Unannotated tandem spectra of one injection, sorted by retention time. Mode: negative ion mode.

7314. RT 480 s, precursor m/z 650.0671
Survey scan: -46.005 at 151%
[78.9580, 7.17]; [111.0166, 7.17]; [179.0436, 7.17]; [194.9283, 7.17]; [225.0484, 14.33]; [253.0465, 100.00]; [271.0544, 28.66]; [272.0917, 21.50]; [287.0302, 7.17]; [303.0353, 7.17]; [304.0586, 14.33]; [305.0395, 14.33]; [305.0493, 7.17]; [306.0735, 28.66]; [323.0232, 21.50]; [325.9948, 7.17]; [326.0227, 21.50]; [337.0443, 7.17]; [338.0382, 14.33]; [338.0485, 7.17]; [350.1028, 14.33]; [366.0204, 7.17]; [384.9698, 7.17]; [384.9891, 7.17]; [405.9842, 7.17]; [548.1080, 7.17]; [592.1043, 14.33]; [610.1145, 28.66]

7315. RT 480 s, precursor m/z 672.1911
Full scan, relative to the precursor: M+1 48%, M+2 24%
[163.0562, 19.99]; [254.0668, 19.99]; [272.0871, 39.99]; [304.0537, 39.99]; [304.0684, 60.01]; [306.0686, 19.99]; [306.0883, 19.99]; [323.0181, 39.99]; [323.0307, 19.99]; [324.0189, 19.99]; [367.1127, 100.00]; [399.0886, 19.99]; [402.9802, 39.99]; [403.0027, 19.99]; [403.9878, 60.01]; [404.0076, 19.99]; [404.9769, 19.99]; [404.9939, 19.99]; [543.1354, 19.99]; [592.0975, 39.99]; [610.0868, 19.99]; [610.1076, 19.99]; [654.1301, 19.99]

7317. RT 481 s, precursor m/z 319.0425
[59.0117, 4.83]; [78.9592, 47.07]; [96.9719, 100.00]; [101.0262, 19.34]; [120.0189, 9.67]; [134.0289, 24.17]; [134.0403, 4.83]; [221.0549, 9.67]; [229.0054, 4.83]; [238.8955, 4.83]

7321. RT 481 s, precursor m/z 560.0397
[78.9542, 6.32]; [78.9617, 12.65]; [96.9678, 25.29]; [158.9165, 12.65]; [168.9853, 6.32]; [176.9365, 6.32]; [185.0515, 6.32]; [198.9945, 6.32]; [200.9338, 6.32]; [216.9191, 6.32]; [218.9374, 6.32]; [236.0028, 6.32]; [236.9795, 6.32]; [256.9799, 6.32]; [259.0180, 31.62]; [259.0316, 18.98]; [282.0433, 12.65]; [300.0439, 100.00]; [301.0499, 12.65]; [323.0130, 6.32]; [330.0539, 6.32]; [384.9836, 12.65]; [424.9721, 6.32]; [444.9451, 25.29]; [444.9688, 12.65]; [506.9102, 6.32]; [524.9325, 6.32]

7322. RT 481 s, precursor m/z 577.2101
[78.9629, 11.51]; [96.9719, 14.59]; [111.0181, 12.94]; [148.9647, 2.30]; [158.9271, 11.51]; [158.9395, 2.30]; [176.9347, 100.00]; [190.9681, 2.30]; [200.9318, 2.30]; [208.9840, 13.16]; [209.9846, 2.30]; [210.9978, 2.30]; [254.9903, 27.29]; [272.9569, 6.91]; [290.9692, 4.61]; [300.0390, 4.61]; [305.0174, 11.51]; [323.0231, 14.81]; [336.9797, 4.61]; [352.9453, 11.51]; [352.9691, 28.74]; [384.9753, 24.56]; [385.9933, 4.61]; [401.0193, 6.91]; [402.9971, 91.80]; [403.9878, 9.21]; [533.0182, 16.22]; [533.0345, 6.91]

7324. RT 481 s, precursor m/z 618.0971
[78.9604, 2.37]; [96.9678, 2.15]; [111.0225, 4.40]; [158.9236, 7.00]; [176.9347, 2.73]; [254.9903, 20.95]; [305.0149, 8.11]; [323.0231, 43.60]; [384.9808, 6.70]; [402.9943, 100.00]; [579.0272, 41.80]; [618.0919, 3.47]

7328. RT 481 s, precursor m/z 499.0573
[78.9604, 44.29]; [96.9733, 47.51]; [111.0092, 3.47]; [111.0181, 3.47]; [126.0581, 10.41]; [145.0988, 3.47]; [150.9884, 3.47]; [158.9200, 3.47]; [158.9359, 3.47]; [199.1075, 10.41]; [210.9958, 6.94]; [211.0080, 3.47]; [229.1245, 3.47]; [253.1091, 3.47]; [254.9410, 6.94]; [271.1284, 3.47]; [272.9569, 6.94]; [280.0246, 3.47]; [305.0027, 3.47]; [323.0256, 100.00]; [324.0316, 3.47]; [366.9861, 3.47]; [384.9588, 6.94]; [384.9891, 10.41]; [387.0956, 3.47]; [402.9886, 17.36]; [462.7735, 3.47]

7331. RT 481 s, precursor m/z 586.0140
[113.0183, 5.35]; [158.9200, 10.70]; [236.9795, 5.35]; [255.9786, 5.35]; [256.9957, 10.70]; [262.9587, 5.35]; [280.0011, 5.35]; [305.0100, 5.35]; [323.0231, 35.55]; [323.0458, 10.70]; [324.0164, 10.70]; [325.0365, 10.70]; [326.0354, 10.70]; [328.0453, 5.35]; [346.0603, 5.35]; [384.9863, 16.05]; [390.0343, 10.70]; [402.9971, 100.00]; [403.9906, 16.05]; [404.9967, 16.05]; [405.9926, 16.05]; [407.1231, 10.70]; [409.9803, 41.77]; [410.9624, 21.40]; [474.0008, 10.70]; [579.0340, 35.55]; [582.0404, 26.76]; [586.0202, 26.76]

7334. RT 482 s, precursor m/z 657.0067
[158.9200, 13.95]; [254.9926, 6.98]; [305.0149, 13.95]; [380.0123, 34.89]; [380.0287, 6.98]; [382.9901, 13.95]; [383.0066, 6.98]; [402.9971, 47.17]; [424.9779, 13.95]; [444.9391, 100.00]; [462.9458, 20.94]; [462.9640, 6.98]; [480.9398, 6.98]; [480.9860, 13.95]; [559.8917, 6.98]; [602.9512, 13.95]; [619.9868, 6.98]; [620.0427, 13.95]; [620.9457, 6.98]; [620.9633, 13.95]; [620.9948, 6.98]; [638.9528, 6.98]; [639.0096, 13.95]

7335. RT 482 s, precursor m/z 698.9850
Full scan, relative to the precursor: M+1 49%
[323.0231, 6.34]; [347.0648, 6.34]; [402.9914, 25.37]; [403.0140, 6.34]; [424.9721, 58.01]; [444.9481, 12.68]; [444.9599, 12.68]; [462.9579, 6.34]; [601.0067, 100.00]; [601.9889, 6.34]; [620.0322, 6.34]; [638.9208, 6.34]; [638.9776, 6.34]; [662.9535, 6.34]; [690.7829, 6.34]

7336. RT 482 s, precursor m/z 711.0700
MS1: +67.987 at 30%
[111.0210, 22.89]; [254.9859, 11.44]; [273.0010, 22.89]; [323.0282, 22.89]; [384.9781, 11.44]; [387.0375, 34.33]; [402.9632, 11.44]; [402.9745, 11.44]; [402.9999, 34.33]; [424.9663, 11.44]; [429.9923, 11.44]; [444.9362, 11.44]; [525.2159, 11.44]; [527.9631, 22.89]; [527.9792, 11.44]; [535.0250, 34.33]; [579.0272, 45.78]; [579.0408, 11.44]; [580.0251, 11.44]; [601.0102, 22.89]; [612.9812, 11.44]; [675.1582, 11.44]; [711.0718, 100.00]

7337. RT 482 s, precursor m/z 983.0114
[323.0282, 7.41]; [402.9886, 7.41]; [535.0477, 3.70]; [579.0171, 100.00]; [580.0048, 3.70]; [711.0418, 7.41]; [711.0718, 7.41]; [711.2742, 3.70]; [983.0089, 11.11]

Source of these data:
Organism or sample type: Homo sapiens
MS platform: ABI Sciex 6600 TripleTOF
Material: Cultured cells
Genotype: wild type
Strain: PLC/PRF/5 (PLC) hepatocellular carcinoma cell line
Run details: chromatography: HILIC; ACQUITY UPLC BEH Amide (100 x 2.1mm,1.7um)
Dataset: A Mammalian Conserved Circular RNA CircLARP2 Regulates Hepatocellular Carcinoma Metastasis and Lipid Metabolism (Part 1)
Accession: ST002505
